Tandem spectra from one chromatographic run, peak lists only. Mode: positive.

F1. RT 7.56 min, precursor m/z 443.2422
m/z  height [%]
443.241  100
327.230  11
275.054  7
191.108  7
105.030  6
300.269  6
129.053  6
95.086  5
197.031  5
315.241  5
358.261  5
201.156  4
381.276  4
328.231  4
359.165  4
105.069  4
405.404  4
157.810  4
276.060  4
170.101  4
301.897  4
377.865  4
204.079  4
437.048  4
309.039  4
314.092  4
174.096  4
235.130  4
163.143  4
441.243  4
207.095  4
302.145  4
329.126  4
216.183  3
258.188  3
295.162  3

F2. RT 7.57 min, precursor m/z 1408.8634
m/z  height [%]
654.404  100
1408.860  73
767.486  72
541.321  66
642.382  63
298.238  60
755.464  54
244.093  48
655.406  41
768.491  33
666.407  30
542.324  29
643.382  25
964.565  24
310.236  24
626.410  22
756.467  21
311.170  20
270.240  19
1111.641  19
413.260  18
656.413  17
628.361  17
1112.637  17
430.290  16
780.493  16
357.178  15
598.318  15
741.443  15
868.548  15
1406.844  15
1390.846  15
996.614  15
779.484  14
1077.652  14
667.402  14

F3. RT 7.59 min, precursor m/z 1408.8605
m/z  height [%]
654.406  100
767.494  57
541.323  56
642.379  55
655.410  52
298.237  49
755.466  49
1408.866  45
756.474  42
244.093  34
643.381  27
964.568  26
768.492  24
357.176  21
1077.649  21
895.550  20
430.290  18
311.171  16
299.240  16
1112.646  16
1111.638  14
1391.849  13
310.235  13
1208.745  13
965.579  13
868.550  12
869.549  12
656.407  12
413.262  12
542.326  12
624.372  11
219.135  11
270.243  11
769.486  11
667.400  10
514.319  10

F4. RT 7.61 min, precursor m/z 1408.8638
m/z  height [%]
654.407  100
767.489  59
541.322  49
755.465  43
642.380  41
655.409  41
1408.859  39
298.236  39
768.490  28
244.094  25
542.325  23
756.476  23
430.293  22
643.382  21
895.559  16
769.496  15
1390.842  15
555.332  14
964.566  14
270.241  14
868.557  13
965.573  13
311.167  13
626.410  12
357.174  12
299.240  11
628.372  10
242.149  10
1077.664  10
312.250  10
470.255  10
1111.626  10
1112.641  10
445.298  10
198.087  10
258.108  9

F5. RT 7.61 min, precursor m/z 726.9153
m/z  height [%]
726.918  100
86.097  31
723.914  23
724.909  22
284.223  21
270.242  20
670.361  19
244.088  15
256.227  14
435.249  14
312.254  12
329.202  12
271.244  12
280.229  11
298.237  11
664.349  11
667.875  10
328.223  9
199.177  9
681.364  9
658.363  9
313.159  8
553.802  8
327.231  8
425.211  8
286.255  7
689.327  7
284.252  7
654.409  7
219.130  7
227.177  7
282.240  7
579.804  7
132.102  7
667.387  7
517.793  6

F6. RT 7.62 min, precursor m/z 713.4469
m/z  height [%]
270.241  100
86.096  54
298.236  48
284.257  39
244.094  38
256.227  30
219.133  29
664.355  26
284.220  25
541.324  21
357.176  20
199.180  20
312.252  18
413.259  18
201.122  16
227.174  16
271.245  16
133.059  16
299.240  15
311.169  15
282.243  15
654.407  14
227.069  14
252.231  13
173.127  12
310.243  12
129.069  12
258.108  11
414.271  11
711.434  11
496.321  11
536.303  11
353.178  10
132.101  10
371.193  10
216.094  10

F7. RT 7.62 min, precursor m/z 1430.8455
m/z  height [%]
1430.856  100
1408.858  8
755.447  8
654.406  8
351.248  6
755.500  5
1410.847  5
244.090  5
1018.591  5
655.422  5
311.171  4
644.385  4
767.494  4
299.236  4
414.268  4
230.116  4
514.342  4
553.311  4
1368.430  4
443.258  4
595.697  4
768.495  4
1427.872  4
189.099  4
642.386  4
270.151  4
542.322  4
717.933  4
235.948  4
878.902  4
358.171  4
357.165  4
637.824  4
933.723  4
246.113  3
372.225  3

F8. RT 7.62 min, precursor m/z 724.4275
m/z  height [%]
86.099  100
256.228  73
284.257  64
298.235  57
270.237  56
654.415  53
664.368  49
425.210  46
510.779  34
670.371  34
541.311  33
435.242  32
667.355  32
453.763  30
520.792  30
244.095  29
715.395  29
661.350  29
397.130  27
413.257  27
284.216  26
294.148  26
257.235  26
365.178  25
312.151  25
393.256  25
133.062  24
718.431  23
714.911  23
636.359  22
662.946  22
321.241  22
668.354  22
183.117  21
312.251  21
146.117  21

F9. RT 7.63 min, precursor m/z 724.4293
m/z  height [%]
256.227  100
270.243  74
244.094  67
284.220  63
664.345  59
86.097  54
670.375  46
284.258  38
721.409  36
702.924  32
311.158  31
327.239  31
312.247  31
227.067  30
270.288  29
670.883  29
325.183  28
551.260  28
282.237  27
574.308  27
349.228  27
654.411  26
320.216  26
271.242  25
285.260  25
146.102  25
240.099  24
555.331  24
663.436  24
536.309  23
281.141  22
514.279  22
659.365  22
426.215  22
241.115  21
195.077  21

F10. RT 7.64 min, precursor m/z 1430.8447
m/z  height [%]
1430.839  100
654.396  9
756.463  8
541.321  7
1409.872  5
655.410  5
668.413  5
299.250  5
1078.635  5
1428.850  5
642.376  5
1178.072  4
1396.960  4
101.071  4
1053.170  4
985.185  4
542.315  4
356.236  4
940.123  4
820.289  4
1126.674  4
525.216  4
993.901  4
1012.961  4
1078.723  4
315.714  4
358.201  4
483.150  4
934.798  4
1022.375  4
606.330  4
737.899  4
767.506  4
907.578  4
991.221  4
1408.894  4

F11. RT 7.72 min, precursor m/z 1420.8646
m/z  height [%]
666.406  100
553.322  61
642.380  55
310.237  52
779.489  51
755.464  51
1420.862  48
667.408  41
780.492  25
756.468  22
643.383  18
442.289  17
976.567  16
554.325  16
907.545  16
357.176  16
244.093  15
1111.635  14
425.262  12
282.242  11
868.548  11
1089.651  11
1112.634  10
977.569  10
311.240  10
638.410  9
668.411  8
470.259  8
624.372  7
908.551  7
424.254  7
311.170  7
781.494  7
757.473  7
625.363  7
242.149  6

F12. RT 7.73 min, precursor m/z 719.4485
m/z  height [%]
282.243  100
310.237  59
244.092  37
86.097  25
664.362  22
553.322  16
219.134  14
357.176  14
283.246  14
666.404  13
173.128  13
201.124  13
425.262  12
311.240  12
264.232  12
133.061  10
311.171  9
442.287  8
470.262  7
642.380  6
312.157  6
536.304  5
245.095  5
665.362  5
292.224  5
199.179  5
214.155  5
216.096  5
667.408  5
242.150  4
226.082  4
229.118  4
227.066  4
332.217  4
198.088  4
424.256  4

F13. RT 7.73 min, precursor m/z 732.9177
m/z  height [%]
732.917  100
282.242  44
310.236  25
86.096  17
729.904  16
730.910  15
447.247  14
730.406  14
676.365  13
283.244  9
244.094  9
664.361  9
673.361  9
676.883  7
311.242  7
666.407  6
575.299  6
264.230  6
553.325  6
731.411  5
467.275  4
425.261  4
245.095  4
173.129  4
673.865  4
375.259  4
517.780  4
667.435  4
357.180  4
665.354  4
448.250  4
509.271  4
311.175  3
312.161  3
520.784  3
354.196  3

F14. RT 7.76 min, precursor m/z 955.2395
m/z  height [%]
310.238  100
282.242  94
666.404  39
553.321  37
244.092  33
777.444  30
86.097  28
311.239  24
283.245  24
664.365  22
890.534  21
667.406  20
357.177  19
442.290  19
755.463  18
778.452  18
425.265  17
554.322  15
779.487  14
264.235  14
311.170  14
642.379  13
665.359  12
219.135  11
245.093  11
780.492  10
536.306  10
312.155  9
638.410  9
643.377  9
537.308  8
722.440  8
649.376  8
201.125  8
729.908  8
514.323  8

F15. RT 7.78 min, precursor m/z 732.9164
m/z  height [%]
732.917  100
282.241  30
310.237  24
729.913  17
730.412  11
447.244  11
86.097  10
283.243  9
676.375  8
264.232  8
730.909  7
664.361  7
676.872  7
219.135  7
244.095  5
536.302  5
311.241  5
677.383  5
201.128  5
665.364  4
332.218  4
520.791  4
553.315  4
311.166  4
133.060  3
375.258  3
461.252  3
673.363  3
575.277  3
354.195  3
473.244  3
731.409  3
349.253  3
721.903  3
448.245  3
517.779  3

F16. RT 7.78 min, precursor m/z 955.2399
m/z  height [%]
282.241  100
310.239  74
666.403  39
553.322  35
244.093  31
86.096  29
777.443  25
311.239  22
779.484  21
442.292  21
667.408  19
664.357  17
755.466  17
219.135  15
554.322  15
890.528  14
642.383  14
173.133  14
536.308  13
311.170  13
425.264  13
264.231  12
245.095  12
283.246  12
133.060  12
357.174  12
445.296  11
426.268  11
780.493  10
201.122  9
778.439  9
567.317  8
732.896  8
668.412  8
891.527  8
514.316  8

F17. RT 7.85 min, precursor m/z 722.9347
m/z  height [%]
284.258  100
312.253  52
244.093  31
285.262  20
86.097  19
664.363  19
219.134  17
357.176  13
313.255  12
201.123  11
668.419  11
173.129  10
555.337  10
133.061  9
266.245  8
311.170  8
427.279  7
444.302  6
294.241  6
245.094  5
445.306  5
216.097  5
665.365  5
229.120  5
536.305  5
197.130  5
332.216  5
101.070  5
282.243  5
669.424  5
424.255  4
556.342  4
470.258  4
312.160  4
642.377  3
226.081  3

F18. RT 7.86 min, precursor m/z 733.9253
m/z  height [%]
733.927  100
284.256  27
312.252  18
449.260  12
664.361  10
730.918  9
244.091  8
731.417  8
285.262  8
677.888  7
313.254  7
677.384  6
86.096  6
444.305  6
555.344  5
536.302  5
665.361  5
731.911  5
450.264  4
133.062  4
294.240  4
357.194  4
678.384  4
674.373  3
266.246  3
312.157  3
567.808  3
633.863  3
173.131  3
467.279  3
578.297  3
426.293  3
575.291  3
732.419  3
669.423  2
358.180  2

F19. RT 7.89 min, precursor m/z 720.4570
m/z  height [%]
284.258  100
312.252  53
244.092  33
86.097  21
285.261  17
664.362  16
219.133  13
357.175  12
668.424  12
555.338  11
201.123  11
173.128  9
313.255  9
266.247  8
133.061  8
311.170  8
427.280  7
444.305  5
332.215  5
536.301  5
216.096  5
242.148  5
314.206  5
227.064  5
470.260  5
665.372  4
642.382  4
514.320  4
229.118  4
198.088  4
312.159  4
101.070  4
294.241  3
445.305  3
428.282  3

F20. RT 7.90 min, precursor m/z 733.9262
m/z  height [%]
733.925  100
284.257  30
312.253  25
664.360  11
86.097  10
677.381  10
449.262  9
678.382  7
285.259  7
244.092  6
665.361  6
731.923  6
730.916  6
536.296  5
731.416  5
656.368  5
427.282  5
677.878  4
354.194  4
578.315  4
266.249  4
450.257  4
133.059  4
578.817  4
668.424  4
351.251  3
313.253  3
173.128  3
101.069  3
674.373  3
555.338  3
201.124  3
520.783  3
656.836  3
87.099  3
519.277  3

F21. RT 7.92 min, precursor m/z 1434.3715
m/z  height [%]
1422.886  100
668.423  98
312.252  78
669.426  72
781.502  71
755.457  61
555.339  59
1423.892  55
642.380  53
756.461  47
444.299  42
782.504  36
1111.625  32
643.376  25
996.598  25
1112.641  24
311.171  24
313.253  23
868.543  22
909.560  21
670.420  21
244.094  21
1424.901  20
997.586  19
357.175  18
978.571  18
1425.879  17
284.261  16
910.550  16
537.325  16
556.343  15
1404.885  15
358.170  15
625.343  14
312.165  14
314.254  13

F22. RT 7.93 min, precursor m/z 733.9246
m/z  height [%]
733.924  100
284.258  39
312.250  22
449.259  16
86.096  14
313.257  12
244.091  11
377.279  11
555.343  10
731.919  10
730.914  9
391.193  9
578.300  9
285.261  9
677.882  9
731.412  8
537.316  8
514.322  8
657.397  8
664.361  8
216.095  7
500.785  7
201.119  7
392.195  7
575.307  7
678.381  7
450.251  6
452.728  6
520.790  6
110.026  6
266.243  6
674.335  6
233.123  6
197.134  6
668.902  6
467.294  5

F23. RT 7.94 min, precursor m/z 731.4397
m/z  height [%]
391.187  100
284.258  41
369.199  33
589.524  21
312.251  18
86.096  16
677.885  15
392.186  14
219.137  14
664.375  13
487.278  13
244.087  12
427.282  12
133.061  12
245.091  11
88.049  10
449.262  10
401.153  10
388.291  10
387.279  9
575.805  9
668.416  9
198.093  9
590.525  9
285.264  9
555.341  9
345.229  9
227.065  8
287.195  8
611.863  8
536.321  8
721.922  8
279.180  8
403.188  8
477.285  8
494.276  8

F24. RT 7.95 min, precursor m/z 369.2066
m/z  height [%]
369.206  100
328.229  16
324.122  12
327.252  9
309.226  8
329.248  8
179.179  8
291.122  8
219.206  8
145.006  8
91.017  7
138.136  7
324.322  7
327.217  7
130.998  7
129.103  7
143.084  7
137.134  7
218.157  7
199.005  6
245.228  6
162.972  6
197.064  6
367.146  6
167.043  6
297.187  6
184.176  6
109.111  5
215.068  5
141.070  5
349.324  5
131.085  5
163.113  5
218.989  5
240.122  5
195.068  5

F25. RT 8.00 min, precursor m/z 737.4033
m/z  height [%]
391.188  100
369.205  34
392.191  20
390.295  18
393.189  6
391.298  5
370.208  5
388.283  4

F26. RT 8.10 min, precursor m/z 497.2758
m/z  height [%]
497.276  100
441.217  30
133.084  17
442.218  13
327.231  11
283.178  11
353.273  11
107.001  10
174.099  10
421.229  10
151.012  9
243.196  9
108.999  8
235.047  8
183.117  7
305.082  7
184.883  7
95.082  6
109.104  6
441.539  6
125.103  6
177.109  6
211.035  6
309.122  6
182.902  6
443.216  6
495.284  6
187.084  6
284.188  6
338.935  6
264.881  6
317.249  6
396.746  6
299.188  6
449.174  6
120.079  5

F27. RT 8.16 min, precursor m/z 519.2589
m/z  height [%]
519.260  100
363.171  18
251.046  17
308.107  14
364.175  14
307.111  13
351.250  9
308.145  8
248.169  8
234.080  7
419.220  7
379.286  7
233.160  7
184.891  7
211.139  7
231.064  6
372.225  6
303.162  6
411.845  6
299.188  6
339.180  6
191.111  6
307.255  6
328.247  6
195.066  5
324.147  5
354.258  5
109.005  5
261.119  5
321.006  5
324.173  5
331.171  5
375.307  5
374.053  5
188.081  5
348.134  5

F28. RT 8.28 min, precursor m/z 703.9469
m/z  height [%]
296.258  100
563.502  82
244.090  58
173.131  47
268.262  43
428.311  32
219.133  32
642.372  30
539.335  28
564.503  28
411.287  27
242.149  24
86.098  21
358.178  20
652.429  20
312.158  19
245.093  19
351.249  18
296.198  18
109.099  17
378.313  17
311.167  16
269.263  16
357.176  15
565.505  15
514.314  14
625.364  14
121.103  14
294.278  14
329.182  13
407.249  13
340.144  13
579.351  13
216.093  12
653.438  12
201.122  12

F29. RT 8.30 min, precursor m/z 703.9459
m/z  height [%]
563.501  100
244.091  90
296.254  86
201.120  52
311.165  45
565.508  42
268.260  40
564.508  36
245.099  36
219.133  32
173.128  25
407.219  25
297.263  24
95.084  23
86.097  22
198.091  21
216.098  20
642.369  20
351.245  19
340.151  19
332.214  18
355.239  18
529.282  18
320.201  18
357.243  16
652.415  16
565.657  16
476.310  15
311.281  15
424.257  15
101.073  15
107.063  15
470.259  14
519.260  14
419.757  14
653.430  14

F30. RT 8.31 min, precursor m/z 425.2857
m/z  height [%]
425.287  100
184.894  18
278.828  13
97.110  12
149.136  12
232.059  11
199.118  11
182.889  11
313.117  10
140.064  10
155.036  10
187.074  10
159.995  10
109.102  9
277.221  9
111.082  9
295.107  9
359.203  9
295.261  8
183.077  8
257.097  8
200.973  8
362.155  8
271.207  7
337.130  7
388.244  7
254.278  7
344.085  7
359.173  7
375.223  7
423.291  7
423.222  7
229.146  7
391.187  7
205.160  7
382.220  7

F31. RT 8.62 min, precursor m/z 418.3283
m/z  height [%]
418.326  100
416.301  11
343.189  11
305.244  11
108.085  10
120.092  10
122.080  8
167.185  8
302.297  8
124.125  7
127.081  7
163.124  7
379.319  7
111.117  7
383.278  7
377.252  7
105.004  7
247.143  7
363.135  7
285.096  7
375.244  7
154.079  6
150.981  6
173.132  6
333.091  6
157.114  6
211.139  6
253.154  6
203.067  6
169.102  6
229.137  6
245.091  6
339.162  6
174.096  6
274.194  6
189.167  5

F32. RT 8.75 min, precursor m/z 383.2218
m/z  height [%]
383.221  100
338.336  27
114.086  24
321.317  23
163.149  22
221.230  19
226.213  19
135.117  17
214.256  17
343.230  17
109.102  16
97.071  15
121.100  14
209.191  14
111.082  13
266.277  13
296.292  13
101.043  12
128.107  12
93.072  12
311.157  12
181.157  11
77.039  11
206.026  11
140.118  11
110.945  11
241.244  11
294.336  11
85.101  11
156.138  10
195.185  10
199.207  10
123.126  10
303.238  10
142.121  10
167.138  10

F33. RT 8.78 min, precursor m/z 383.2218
m/z  height [%]
383.221  100
338.343  38
100.074  29
149.130  27
214.254  27
303.298  24
159.081  21
83.092  20
293.217  19
268.259  19
219.209  18
227.027  18
304.163  18
163.156  18
109.101  17
149.058  17
95.087  17
100.110  17
154.151  17
176.982  17
97.109  16
135.118  16
121.073  16
139.110  16
285.177  16
321.318  16
101.095  15
136.123  15
239.236  15
179.176  15
212.236  14
304.295  14
325.315  14
150.967  14
283.290  14
288.297  14

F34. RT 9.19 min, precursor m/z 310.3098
m/z  height [%]
310.311  100
256.266  13
109.100  11
148.087  11
266.274  10
102.093  10
111.084  10
114.087  10
84.085  9
184.173  9
142.127  9
105.071  9
121.037  9
144.134  9
98.984  8
123.077  8
95.086  8
160.015  8
130.122  8
186.878  8
120.988  8
308.132  8
216.186  7
217.028  7
165.163  7
198.880  7
151.074  7
167.056  7
255.862  7
258.872  7
164.877  7
156.134  7
168.872  7
228.228  7
271.168  6
149.131  6

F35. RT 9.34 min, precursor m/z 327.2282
m/z  height [%]
327.229  100
256.264  18
285.276  17
93.067  16
86.096  15
79.057  15
97.071  13
111.082  13
114.119  12
208.883  12
165.109  12
105.065  11
148.082  11
170.099  11
183.120  11
325.212  11
103.072  11
232.995  11
124.091  11
215.202  11
228.283  11
233.904  11
100.071  10
127.143  10
176.122  10
248.877  10
95.089  9
121.100  9
145.100  9
147.116  9
190.095  9
131.089  9
144.136  9
222.118  9
202.868  9
304.295  9

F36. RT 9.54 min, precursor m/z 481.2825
m/z  height [%]
481.283  100
101.073  9
111.119  9
110.064  8
200.205  8
401.340  7
222.153  7
345.225  7
211.026  6
249.125  6
313.187  6
197.123  6
331.301  6
364.219  6
187.073  6
259.201  6
437.384  6
479.284  6
343.797  6
407.319  6
472.772  6
216.054  5
311.946  5
349.192  5
200.227  5
218.204  5
191.182  5
197.005  5
423.328  5
148.084  5
184.883  5
284.804  5
301.134  5
315.153  5
116.055  5
454.362  5

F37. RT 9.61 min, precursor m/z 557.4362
m/z  height [%]
557.437  100
555.420  3
380.039  2
161.096  2
443.358  2
132.937  2
89.071  2
204.028  2
235.164  2
133.097  2
248.081  2
75.099  2
555.201  2
189.132  1
344.789  1
237.140  1
398.184  1
163.146  1
419.146  1
446.221  1
515.296  1
243.054  1
284.814  1
307.047  1
447.137  1
533.300  1
128.048  1
462.948  1
555.370  1
300.879  1
332.025  1
494.328  1
337.137  1
504.041  1
354.266  1
342.781  1

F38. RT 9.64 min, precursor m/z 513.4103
m/z  height [%]
513.411  100
147.087  2
168.000  2
181.949  1
300.965  1
370.100  1
161.131  1
166.120  1
175.057  1
281.133  1
465.367  1
251.130  1
372.160  1
407.315  1
345.210  1
502.115  1
284.820  1
205.154  1
209.087  1
225.980  1
430.243  1
475.308  1
412.176  1
343.223  1
344.313  1
510.456  1
511.354  1
307.824  1
511.278  1
511.412  1
344.059  1
471.368  1
190.902  1
285.822  1
320.222  1
425.371  1

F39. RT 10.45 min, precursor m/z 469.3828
m/z  height [%]
469.384  100
466.528  18
176.072  13
424.135  12
184.981  11
205.032  11
319.171  10
429.189  10
427.428  10
325.785  10
104.969  10
185.154  10
424.315  10
287.168  10
224.003  9
153.102  9
184.888  9
299.161  9
267.073  9
392.317  9
467.266  9
327.208  9
427.395  9
354.247  9
412.197  9
180.870  8
312.941  8
201.126  8
147.051  8
181.949  8
195.122  8
299.123  8
333.204  8
351.257  8
119.127  8
243.287  8

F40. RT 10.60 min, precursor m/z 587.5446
m/z  height [%]
587.545  100
301.203  14
421.229  13
470.424  10
567.597  10
124.125  9
190.068  9
101.071  8
265.175  8
117.094  8
151.013  8
239.042  8
366.278  8
249.941  8
284.292  7
317.231  7
537.993  7
546.468  7
389.938  7
451.342  7
280.054  7
504.412  7
160.975  7
213.087  7
381.184  7
299.030  7
519.283  7
246.840  7
269.110  7
323.035  7
331.240  7
585.505  6
251.081  6
373.223  6
241.952  6
252.083  6

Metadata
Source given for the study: environmental samples
Instrument: maXis
Preparation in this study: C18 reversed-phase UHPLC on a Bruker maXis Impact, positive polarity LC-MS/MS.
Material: bacterial isolate
Setting: cave
Dataset: Cave Bacteria Metabolic Profiling
